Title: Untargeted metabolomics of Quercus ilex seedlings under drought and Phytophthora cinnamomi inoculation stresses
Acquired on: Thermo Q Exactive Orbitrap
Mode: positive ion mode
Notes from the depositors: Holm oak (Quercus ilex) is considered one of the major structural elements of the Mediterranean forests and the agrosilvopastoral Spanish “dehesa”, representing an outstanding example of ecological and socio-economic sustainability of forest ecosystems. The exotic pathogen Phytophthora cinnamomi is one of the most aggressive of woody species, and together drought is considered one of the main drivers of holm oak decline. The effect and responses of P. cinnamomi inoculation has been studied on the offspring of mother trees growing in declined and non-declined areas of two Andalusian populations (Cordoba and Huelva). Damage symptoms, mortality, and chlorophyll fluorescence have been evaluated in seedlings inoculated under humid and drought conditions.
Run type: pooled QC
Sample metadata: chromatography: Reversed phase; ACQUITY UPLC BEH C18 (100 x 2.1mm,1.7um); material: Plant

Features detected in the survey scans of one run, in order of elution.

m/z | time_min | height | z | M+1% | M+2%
501.2086 | 8.07 | 1.5e6 | 1 | 24 | -
235.1662 | 8.08 | 2.1e6 | - | - | -
383.2761 | 8.09 | 9.1e6 | 1 | 21 | -
537.2660 | 8.09 | 4.5e6 | 1 | 30 | -
307.2626 | 8.09 | 1.7e6 | 1 | 21 | -
409.1614 | 8.11 | 1.8e6 | 1 | 26 | -
689.3861 | 8.12 | 1.6e6 | 1 | 48 | 13
385.2918 | 8.13 | 2.9e6 | 1 | 22 | -
379.2448 | 8.14 | 1.4e6 | 1 | 21 | -
355.2449 | 8.16 | 5.0e6 | 1 | 19 | -
333.2630 | 8.16 | 4.1e6 | 1 | 19 | -
263.0557 | 8.16 | 3.5e6 | - | - | -
259.1664 | 8.16 | 1.4e6 | 1 | 17 | -
237.1845 | 8.17 | 2.7e6 | 1 | 16 | -
223.0632 | 8.17 | 1.3e6 | - | - | -
531.3496 | 8.18 | 5.2e6 | 1 | 31 | 5
671.3755 | 8.18 | 4.3e6 | 1 | 41 | -
527.2455 | 8.18 | 2.3e6 | 1 | 29 | -
529.3338 | 8.19 | 4.0e6 | 1 | 27 | -
353.2293 | 8.19 | 3.2e6 | 1 | 18 | -
451.3200 | 8.19 | 2.3e6 | 1 | 34 | -
557.2925 | 8.19 | 2.0e6 | 1 | 34 | -
341.2657 | 8.19 | 1.9e6 | 1 | 22 | -
227.1638 | 8.19 | 1.4e6 | - | - | -
251.0587 | 8.20 | 1.7e6 | - | - | -
205.1584 | 8.21 | 2.9e6 | 1 | 15 | -
471.3462 | 8.21 | 1.6e6 | 1 | 33 | -
489.3567 | 8.21 | 4.7e6 | 1 | 32 | 8
668.4359 | 8.21 | 2.5e6 | 1 | 44 | 11
231.1351 | 8.21 | 1.5e6 | 1 | 14 | -
383.2761 | 8.22 | 1.1e7 | 1 | 21 | 2
261.1821 | 8.22 | 3.8e6 | 1 | 16 | -
221.1896 | 8.22 | 1.3e6 | 1 | 18 | -
325.2732 | 8.23 | 1.8e6 | 1 | 21 | -
125.9860 | 8.25 | 8.9e6 | - | - | -
279.1926 | 8.25 | 2.4e6 | 1 | 15 | -
513.2297 | 8.25 | 4.5e6 | 1 | 25 | 5
259.0936 | 8.28 | 2.1e6 | 1 | 16 | -
203.1791 | 8.28 | 6.4e6 | 1 | 16 | -
184.9852 | 8.28 | 2.4e6 | - | - | -
140.0679 | 8.28 | 1.9e6 | - | - | -
84.9595 | 8.29 | 1.2e7 | - | - | -
251.1613 | 8.29 | 3.1e6 | 1 | 13 | -
211.1689 | 8.29 | 1.5e6 | 1 | 14 | -
276.2682 | 8.30 | 8.0e6 | 1 | 21 | -
261.1821 | 8.30 | 1.5e6 | 1 | 19 | -
193.1584 | 8.30 | 1.4e6 | 1 | 19 | -
531.3494 | 8.31 | 4.5e6 | 1 | 26 | 6
555.2766 | 8.35 | 4.8e6 | 1 | 27 | -
255.1561 | 8.37 | 1.7e6 | 1 | 14 | -
311.2187 | 8.37 | 1.6e6 | 1 | 19 | -
367.2812 | 8.38 | 1.1e7 | 1 | 23 | 2
273.1530 | 8.42 | 1.4e6 | 2 | 24 | -
529.3336 | 8.43 | 5.1e6 | 1 | 27 | -
249.1456 | 8.43 | 3.5e6 | 1 | 17 | -
291.2677 | 8.43 | 1.3e6 | 1 | 23 | -
249.1093 | 8.44 | 2.3e6 | 1 | 15 | -
537.2660 | 8.44 | 1.7e6 | 1 | 28 | -
341.2659 | 8.44 | 2.4e6 | 1 | 23 | -
381.2604 | 8.45 | 1.5e6 | 1 | 21 | -
432.0776 | 8.46 | 1.4e6 | 2 | 46 | -
847.1830 | 8.46 | 7.1e6 | 1 | 45 | 14
825.2013 | 8.46 | 5.3e6 | 1 | 52 | 14
161.0958 | 8.46 | 2.6e6 | 1 | 13 | -
203.1063 | 8.46 | 1.8e6 | 1 | 14 | -
165.0545 | 8.46 | 1.8e6 | - | - | -
365.1629 | 8.47 | 1.6e6 | 1 | 20 | -
425.2502 | 8.47 | 1.8e6 | 1 | 24 | -
279.0987 | 8.47 | 1.8e6 | 1 | 20 | -
191.1426 | 8.48 | 2.7e6 | 1 | 15 | -
437.1926 | 8.49 | 9.1e6 | 1 | 25 | 5
213.1245 | 8.49 | 1.5e6 | - | - | -
84.9595 | 8.49 | 1.2e7 | - | - | -
415.2106 | 8.49 | 3.1e6 | 1 | 25 | -
432.2373 | 8.49 | 1.7e6 | 1 | 30 | -
521.2712 | 8.50 | 2.2e6 | 1 | 33 | -
123.1165 | 8.51 | 3.3e6 | 1 | 11 | -
275.2001 | 8.51 | 2.0e6 | 1 | 20 | -
253.0742 | 8.51 | 3.0e6 | 1 | 14 | -
673.3912 | 8.52 | 2.9e6 | 1 | 37 | 11
497.2136 | 8.52 | 1.5e6 | 1 | 25 | -
181.1219 | 8.52 | 1.7e6 | 1 | 14 | -
245.1145 | 8.53 | 1.1e7 | 1 | 13 | -
105.0333 | 8.53 | 2.9e6 | 1 | 8 | -
167.0700 | 8.53 | 1.5e6 | - | - | -
293.2834 | 8.54 | 2.5e6 | 1 | 23 | -
347.3149 | 8.54 | 1.5e6 | 1 | 25 | -
259.1664 | 8.57 | 1.4e6 | 1 | 17 | -
142.0347 | 8.58 | 2.9e6 | 1 | 12 | -
365.2655 | 8.58 | 1.8e6 | - | - | -
275.1612 | 8.58 | 2.3e6 | 1 | 18 | -
337.0674 | 8.59 | 1.3e6 | 1 | 18 | -
253.1405 | 8.61 | 2.9e6 | 1 | 13 | -
527.3181 | 8.61 | 2.4e6 | 1 | 29 | -
555.2767 | 8.62 | 4.9e6 | 1 | 28 | 6
847.1830 | 8.62 | 4.6e6 | 1 | 48 | 14
825.2013 | 8.62 | 4.2e6 | 1 | 48 | 14
432.0776 | 8.62 | 1.4e6 | 2 | 45 | -
205.1947 | 8.62 | 1.3e6 | 1 | 21 | -
286.1245 | 8.62 | 1.3e6 | 2 | 25 | -
125.9860 | 8.63 | 8.9e6 | - | - | -
299.1613 | 8.63 | 7.1e6 | 1 | 20 | -
221.1168 | 8.63 | 2.4e6 | 1 | 17 | -
277.1793 | 8.63 | 1.3e6 | 1 | 18 | -
199.1689 | 8.65 | 2.3e6 | 1 | 15 | -
111.1166 | 8.65 | 1.8e6 | - | - | -
274.2735 | 8.65 | 1.8e6 | 1 | 18 | -
261.1821 | 8.67 | 1.0e7 | 1 | 16 | -
221.1896 | 8.67 | 2.1e6 | 1 | 16 | -
172.1692 | 8.69 | 3.2e6 | 1 | 11 | -
194.1512 | 8.69 | 1.7e6 | - | - | -
263.1977 | 8.69 | 2.5e6 | 1 | 15 | -
527.2453 | 8.70 | 6.2e6 | 1 | 26 | 6
102.9700 | 8.70 | 1.8e6 | - | - | -
309.2783 | 8.70 | 1.5e6 | 1 | 24 | -
290.2837 | 8.71 | 3.1e6 | 1 | 24 | -
673.3911 | 8.72 | 2.5e6 | 1 | 44 | -
369.2969 | 8.72 | 8.3e6 | 1 | 23 | -
118.9788 | 8.72 | 6.7e6 | 1 | 4 | -
132.9580 | 8.72 | 3.0e6 | - | - | -
783.5005 | 8.73 | 1.4e6 | 1 | 45 | -
460.2685 | 8.74 | 6.7e6 | 1 | 32 | -
476.2634 | 8.74 | 2.0e6 | 1 | 37 | -
347.3149 | 8.74 | 1.8e6 | - | - | -
499.1630 | 8.74 | 4.2e6 | 1 | 25 | -
135.0801 | 8.74 | 3.9e6 | 1 | 11 | -
846.4409 | 8.74 | 3.3e6 | 1 | 57 | 20
281.1379 | 8.74 | 2.6e6 | 1 | 20 | -
247.5957 | 8.74 | 1.7e6 | 2 | 25 | -
227.0821 | 8.74 | 1.4e6 | 2 | 27 | -
474.2842 | 8.75 | 6.9e6 | 1 | 29 | 6
243.0956 | 8.75 | 5.9e6 | 2 | 29 | -
119.0851 | 8.75 | 4.6e6 | 1 | 13 | -
173.9845 | 8.75 | 2.9e6 | - | - | -
867.3700 | 8.75 | 2.8e6 | 1 | 52 | 23
488.2998 | 8.75 | 1.6e6 | 1 | 36 | -
483.2480 | 8.75 | 6.3e6 | 1 | 30 | 6
79.0752 | 8.75 | 2.0e6 | - | - | -
446.2529 | 8.76 | 3.1e6 | 1 | 32 | -
423.2346 | 8.77 | 1.6e6 | 1 | 24 | -
200.2370 | 8.79 | 1.1e7 | 1 | 14 | -
817.4331 | 8.79 | 3.6e6 | 1 | 47 | -
487.3409 | 8.79 | 1.7e6 | 1 | 33 | -
469.3305 | 8.79 | 1.6e6 | 1 | 35 | -
249.1457 | 8.81 | 2.7e6 | 1 | 12 | -
227.1638 | 8.81 | 1.8e6 | 1 | 16 | -
419.2396 | 8.81 | 1.6e6 | 1 | 27 | -
207.1348 | 8.81 | 1.3e6 | - | - | -
263.1977 | 8.82 | 2.2e6 | 1 | 18 | -
521.2711 | 8.83 | 4.7e6 | 1 | 33 | -
359.2186 | 8.83 | 2.0e6 | 1 | 20 | -
309.2783 | 8.83 | 1.6e6 | 1 | 23 | -
252.2293 | 8.83 | 1.6e6 | 1 | 15 | -
291.2677 | 8.83 | 1.3e6 | 1 | 26 | -
459.4875 | 8.84 | 1.4e6 | 1 | 25 | -
489.3566 | 8.84 | 1.2e7 | 1 | 32 | 6
513.3386 | 8.84 | 1.7e6 | 1 | 24 | -
471.3461 | 8.85 | 7.7e6 | 1 | 35 | 6
296.2192 | 8.85 | 6.6e6 | 1 | 18 | -
635.4143 | 8.85 | 5.1e6 | 1 | 39 | 13
881.4190 | 8.85 | 3.5e6 | 1 | 55 | 19
261.1820 | 8.85 | 3.2e6 | 1 | 18 | -
228.1955 | 8.85 | 2.8e6 | 1 | 14 | -
797.4669 | 8.85 | 2.8e6 | 1 | 47 | 14
814.4934 | 8.85 | 2.7e6 | 1 | 51 | 15
205.1583 | 8.85 | 2.0e6 | 1 | 16 | -
819.9508 | 8.85 | 2.0e6 | 1 | 20 | -
468.3288 | 8.85 | 1.4e6 | - | - | -
538.2694 | 8.86 | 2.8e6 | 1 | 19 | -
297.1820 | 8.87 | 1.4e6 | 1 | 20 | -
74.0962 | 8.90 | 3.2e6 | 1 | 6 | -
140.0679 | 8.90 | 2.1e6 | - | - | -
817.4332 | 8.91 | 2.5e6 | 1 | 48 | -
469.3303 | 8.92 | 1.7e6 | 1 | 36 | -
249.1820 | 8.92 | 3.6e6 | 1 | 14 | -
487.3408 | 8.92 | 1.9e6 | 1 | 36 | -
489.3567 | 8.93 | 1.2e7 | 1 | 31 | 6
539.2823 | 8.93 | 5.2e6 | 1 | 30 | 7
635.4143 | 8.93 | 5.0e6 | 1 | 39 | 10
881.4190 | 8.93 | 3.5e6 | 1 | 48 | 14
814.4934 | 8.93 | 3.2e6 | 1 | 49 | 14
671.3753 | 8.93 | 2.8e6 | 1 | 42 | -
797.4669 | 8.93 | 2.7e6 | 1 | 48 | 17
511.3388 | 8.93 | 1.3e6 | - | - | -
221.1169 | 8.93 | 7.4e6 | 1 | 13 | -
294.2060 | 8.93 | 6.8e6 | 1 | 19 | -
471.3461 | 8.93 | 6.7e6 | 1 | 36 | 6
277.1794 | 8.93 | 2.2e6 | 1 | 19 | -
819.9506 | 8.93 | 1.8e6 | 1 | 19 | -
203.1063 | 8.93 | 1.5e6 | - | - | -
161.0958 | 8.93 | 1.4e6 | - | - | -
325.2708 | 8.94 | 2.7e6 | 1 | 23 | -
537.2661 | 8.94 | 9.2e6 | - | - | -
513.3387 | 8.94 | 1.7e6 | 1 | 37 | -
203.1791 | 8.95 | 3.4e6 | 1 | 15 | -
241.1769 | 8.95 | 1.4e6 | 1 | 14 | -
149.0958 | 8.96 | 4.6e6 | 1 | 10 | -
453.1666 | 8.96 | 2.1e6 | 1 | 26 | -
359.2398 | 8.97 | 7.8e6 | 1 | 18 | 2
415.2108 | 8.97 | 5.2e6 | 1 | 28 | 5
354.2844 | 8.97 | 4.7e6 | 1 | 19 | -
101.0081 | 8.98 | 2.5e6 | - | - | -
657.3962 | 9.00 | 5.8e6 | 1 | 40 | 9
735.3616 | 9.00 | 1.7e6 | 1 | 39 | -
668.4357 | 9.00 | 1.3e6 | 1 | 37 | -
102.1275 | 9.00 | 2.3e6 | - | - | -
553.2974 | 9.00 | 1.8e6 | 1 | 31 | -
88.9908 | 9.01 | 1.4e6 | - | - | -
303.1949 | 9.01 | 1.7e6 | - | - | -
249.1820 | 9.02 | 4.6e6 | 1 | 14 | -
90.9764 | 9.02 | 2.9e6 | - | - | -
671.3753 | 9.03 | 5.7e6 | 1 | 36 | -
76.0735 | 9.03 | 3.9e6 | - | - | -
333.2030 | 9.03 | 2.9e6 | 1 | 21 | -
373.2102 | 9.03 | 2.3e6 | - | - | -
118.9789 | 9.04 | 5.8e6 | 1 | 7 | -
383.2762 | 9.04 | 3.8e6 | 1 | 23 | -
76.3242 | 9.04 | 1.3e6 | - | - | -
721.5845 | 9.04 | 3.6e6 | 1 | 51 | -
306.8244 | 9.04 | 3.2e6 | - | - | -
301.8056 | 9.04 | 3.1e6 | - | - | -
351.2291 | 9.04 | 2.1e6 | 1 | 26 | 32
91.0522 | 9.05 | 5.2e6 | 1 | 9 | -
212.2367 | 9.05 | 4.4e6 | - | - | -
241.1771 | 9.05 | 2.3e6 | - | - | -
134.0961 | 9.05 | 2.2e6 | 1 | 13 | -
301.7400 | 9.05 | 1.6e6 | - | - | -
306.8324 | 9.05 | 1.4e6 | - | - | -
76.3243 | 9.05 | 1.6e6 | - | - | -
241.2159 | 9.05 | 1.5e6 | - | - | -
306.8930 | 9.06 | 1.6e6 | - | - | -
263.1974 | 9.07 | 3.0e6 | 1 | 22 | -
292.2237 | 9.08 | 1.5e6 | - | - | -
453.3353 | 9.08 | 8.0e6 | 1 | 35 | 5
471.3461 | 9.08 | 2.4e6 | 1 | 35 | -
735.3615 | 9.08 | 1.8e6 | 1 | 38 | -
489.3565 | 9.09 | 4.3e6 | 1 | 35 | 5
272.2580 | 9.09 | 2.0e6 | 1 | 15 | -
125.9860 | 9.10 | 8.0e6 | - | - | -
539.2818 | 9.10 | 3.2e6 | 1 | 32 | 5
367.2812 | 9.10 | 1.7e6 | 1 | 24 | -
269.1718 | 9.11 | 1.5e6 | - | - | -
803.4538 | 9.12 | 2.4e6 | 1 | 48 | 13
553.2970 | 9.12 | 2.2e6 | 1 | 30 | -
235.1688 | 9.13 | 5.6e6 | 1 | 16 | -
337.0743 | 9.13 | 1.6e6 | 1 | 22 | -
331.1873 | 9.14 | 1.8e6 | 1 | 15 | -
338.2660 | 9.15 | 2.4e6 | 1 | 23 | -
299.1613 | 9.16 | 1.2e7 | 1 | 19 | -
98.9840 | 9.16 | 9.7e6 | - | - | -
277.1794 | 9.16 | 9.4e6 | 1 | 20 | -
161.0957 | 9.16 | 1.6e6 | 1 | 11 | -
290.2837 | 9.17 | 6.1e6 | 1 | 22 | -
118.9788 | 9.17 | 5.9e6 | - | - | -
511.3386 | 9.17 | 2.8e6 | 1 | 34 | -
261.1821 | 9.17 | 1.6e6 | 1 | 18 | -
365.2655 | 9.18 | 2.1e6 | 1 | 22 | -
437.1926 | 9.19 | 4.3e6 | 1 | 27 | -
369.2968 | 9.20 | 2.9e6 | 1 | 19 | -
267.1562 | 9.20 | 1.3e6 | - | - | -
249.1845 | 9.23 | 2.1e6 | 1 | 20 | -
271.1663 | 9.23 | 1.6e6 | 1 | 16 | -
261.1244 | 9.23 | 1.4e6 | 1 | 22 | -
343.2949 | 9.23 | 4.6e6 | 1 | 20 | -
365.2769 | 9.23 | 4.1e6 | 1 | 18 | -
345.2030 | 9.24 | 9.4e6 | 1 | 19 | 2
323.2211 | 9.24 | 4.5e6 | 1 | 19 | -
281.1719 | 9.24 | 2.0e6 | 1 | 16 | -
351.2863 | 9.24 | 5.7e6 | 1 | 22 | -
657.3961 | 9.24 | 2.2e6 | 1 | 44 | -
453.3355 | 9.26 | 5.2e6 | 1 | 32 | 4
506.3832 | 9.26 | 1.5e6 | 1 | 37 | -
389.2291 | 9.26 | 1.5e6 | 1 | 24 | -
339.2500 | 9.26 | 1.3e6 | 1 | 16 | -
478.3208 | 9.27 | 2.2e6 | 1 | 37 | -
219.1739 | 9.27 | 1.8e6 | 1 | 17 | -
267.1562 | 9.27 | 3.1e6 | 1 | 14 | -
191.0851 | 9.28 | 4.5e6 | 1 | 16 | -
277.1195 | 9.28 | 2.4e6 | 1 | 14 | -
437.1926 | 9.28 | 1.9e6 | - | - | -
140.0679 | 9.29 | 2.1e6 | - | - | -
221.1507 | 9.29 | 2.0e6 | 1 | 13 | -
803.4539 | 9.31 | 4.0e6 | 1 | 44 | 15
473.3617 | 9.31 | 1.8e6 | 1 | 36 | -
338.2659 | 9.32 | 6.0e6 | 1 | 19 | -
316.2242 | 9.33 | 2.0e6 | 1 | 20 | -
351.2864 | 9.34 | 8.0e6 | 1 | 21 | 2
391.2447 | 9.36 | 6.8e6 | 1 | 22 | 3
318.3150 | 9.36 | 3.1e6 | 1 | 25 | -
289.1769 | 9.36 | 1.9e6 | 1 | 17 | -
249.1845 | 9.36 | 1.5e6 | 1 | 21 | -
313.2132 | 9.37 | 3.6e6 | 1 | 25 | -
289.1534 | 9.40 | 3.7e6 | 1 | 15 | -
267.1714 | 9.40 | 1.7e6 | 1 | 13 | -
177.9803 | 9.42 | 3.3e6 | 1 | 5 | -
146.0809 | 9.42 | 2.7e6 | - | - | -
317.1144 | 9.42 | 1.9e6 | 1 | 17 | -
162.9912 | 9.43 | 2.6e6 | - | - | -
316.2242 | 9.43 | 2.1e6 | 1 | 22 | -
291.2290 | 9.43 | 1.4e6 | 1 | 20 | -
455.1586 | 9.44 | 1.7e6 | 1 | 26 | 27
305.2106 | 9.45 | 8.4e6 | 1 | 20 | -
278.2474 | 9.45 | 1.8e6 | - | - | -
361.1767 | 9.45 | 1.4e6 | 1 | 20 | -
450.2033 | 9.45 | 1.3e6 | 1 | 23 | 34
351.0987 | 9.46 | 7.6e6 | 1 | 20 | 6
91.0539 | 9.46 | 2.2e6 | - | - | -
647.2604 | 9.46 | 1.9e6 | 1 | 42 | -
372.2163 | 9.46 | 1.3e6 | 1 | 28 | -
228.2682 | 9.47 | 4.0e6 | 1 | 18 | -
397.0951 | 9.47 | 1.3e6 | 1 | 28 | -
318.2398 | 9.48 | 6.6e6 | 1 | 22 | -
289.1534 | 9.48 | 1.6e6 | - | - | -
74.0962 | 9.48 | 4.3e6 | - | - | -
87.0802 | 9.48 | 3.7e6 | - | - | -
296.2580 | 9.48 | 1.5e6 | 1 | 20 | -
281.1720 | 9.49 | 4.8e6 | 1 | 14 | -
613.2762 | 9.49 | 3.3e6 | 1 | 45 | 9
337.2343 | 9.50 | 1.7e6 | - | - | -
259.1899 | 9.50 | 1.3e6 | 1 | 16 | -
363.1107 | 9.51 | 8.7e6 | 1 | 20 | -
338.2317 | 9.51 | 4.8e6 | 1 | 25 | -
310.2346 | 9.51 | 3.9e6 | 1 | 20 | -
369.1277 | 9.51 | 3.9e6 | 1 | 20 | -
395.1371 | 9.51 | 3.4e6 | 1 | 23 | -
324.2161 | 9.51 | 2.4e6 | 1 | 25 | -
121.0281 | 9.51 | 2.4e6 | - | - | -
288.2530 | 9.51 | 2.4e6 | 1 | 19 | -
347.1330 | 9.51 | 1.4e6 | 1 | 34 | -
317.1144 | 9.51 | 1.1e7 | 1 | 19 | 7
316.2839 | 9.52 | 2.2e6 | 1 | 22 | -
310.2003 | 9.52 | 1.3e6 | 1 | 18 | -
315.1925 | 9.54 | 5.2e6 | 1 | 20 | -
173.9845 | 9.56 | 2.4e6 | - | - | -
374.3257 | 9.57 | 1.3e6 | 1 | 23 | -
383.2032 | 9.58 | 3.7e6 | 1 | 20 | -
295.1665 | 9.58 | 1.8e6 | 1 | 21 | -
497.3593 | 9.59 | 1.9e6 | 1 | 34 | -
320.2555 | 9.59 | 1.2e7 | 1 | 20 | -
293.1717 | 9.59 | 1.3e6 | - | - | -
222.1824 | 9.60 | 1.0e7 | 1 | 14 | -
280.2629 | 9.60 | 3.4e6 | 1 | 19 | -
333.1729 | 9.60 | 1.7e6 | 1 | 18 | -
339.1895 | 9.60 | 1.4e6 | 1 | 22 | -
91.0542 | 9.61 | 3.2e6 | - | - | -
91.0524 | 9.61 | 1.7e6 | - | - | -
83.0814 | 9.61 | 1.5e6 | - | - | -
93.0544 | 9.61 | 1.3e6 | - | - | -
293.2083 | 9.62 | 3.3e6 | 1 | 20 | -
398.2141 | 9.67 | 1.5e6 | 1 | 21 | -
318.2398 | 9.69 | 1.1e7 | 1 | 19 | 2
296.2580 | 9.69 | 2.6e6 | 1 | 24 | -
647.3390 | 9.69 | 3.5e6 | 1 | 35 | 7
431.2548 | 9.69 | 2.4e6 | 1 | 33 | -
235.1662 | 9.69 | 1.8e6 | - | - | -
324.2141 | 9.70 | 2.9e6 | 1 | 16 | -
365.2655 | 9.71 | 2.4e6 | 1 | 21 | -
401.2421 | 9.71 | 2.0e6 | 1 | 24 | 29
280.2631 | 9.73 | 6.8e6 | 1 | 19 | -
315.1926 | 9.74 | 1.2e7 | 1 | 21 | -
310.2371 | 9.74 | 3.9e6 | 1 | 20 | -
411.0930 | 9.74 | 2.4e6 | 1 | 26 | 16
231.1586 | 9.74 | 1.9e6 | - | - | -
290.2322 | 9.74 | 2.6e6 | 1 | 16 | -
311.1613 | 9.74 | 2.1e6 | 1 | 17 | -
311.1258 | 9.74 | 1.8e6 | 1 | 15 | -
269.2083 | 9.77 | 6.8e6 | 1 | 14 | -
361.2343 | 9.77 | 1.3e6 | 1 | 21 | -
224.0558 | 9.77 | 3.2e6 | 1 | 10 | 7
318.2399 | 9.79 | 4.7e6 | 1 | 19 | -
295.2247 | 9.79 | 1.4e6 | - | - | -
304.2478 | 9.79 | 1.4e6 | - | - | -
199.1690 | 9.80 | 2.8e6 | 1 | 13 | -
111.1166 | 9.80 | 1.6e6 | - | - | -
503.2607 | 9.80 | 1.4e6 | 1 | 28 | -
149.0229 | 9.80 | 4.9e6 | - | - | -
313.2344 | 9.81 | 3.4e6 | 1 | 20 | -
310.1685 | 9.81 | 1.9e6 | 1 | 17 | -
453.3332 | 9.81 | 1.4e6 | 1 | 31 | -
264.1720 | 9.81 | 1.3e6 | - | - | -
317.2082 | 9.81 | 2.0e6 | 1 | 20 | -
324.2141 | 9.82 | 3.7e6 | 1 | 18 | -
315.1561 | 9.82 | 3.5e6 | 1 | 18 | -
497.3593 | 9.83 | 5.1e6 | 1 | 35 | 5
149.0229 | 9.83 | 4.5e6 | - | - | -
357.2605 | 9.83 | 2.3e6 | 1 | 20 | -
319.2239 | 9.84 | 4.2e6 | 1 | 25 | -
279.2315 | 9.84 | 2.5e6 | 1 | 21 | -
284.3308 | 9.85 | 5.5e6 | 1 | 22 | -
320.2555 | 9.85 | 4.1e6 | 1 | 20 | -
401.2867 | 9.85 | 1.7e6 | 1 | 20 | -
297.2033 | 9.85 | 6.1e6 | 1 | 15 | -
269.2083 | 9.86 | 2.1e6 | 1 | 16 | -
287.2213 | 9.86 | 2.9e6 | 1 | 19 | -
445.3128 | 9.86 | 1.3e6 | - | - | -
395.2762 | 9.87 | 2.5e6 | 1 | 21 | -
298.3464 | 9.87 | 1.4e6 | 1 | 25 | -
425.2138 | 9.88 | 7.4e6 | 1 | 23 | -
149.0229 | 9.88 | 4.1e6 | - | - | -
647.3392 | 9.89 | 2.9e6 | 1 | 36 | -
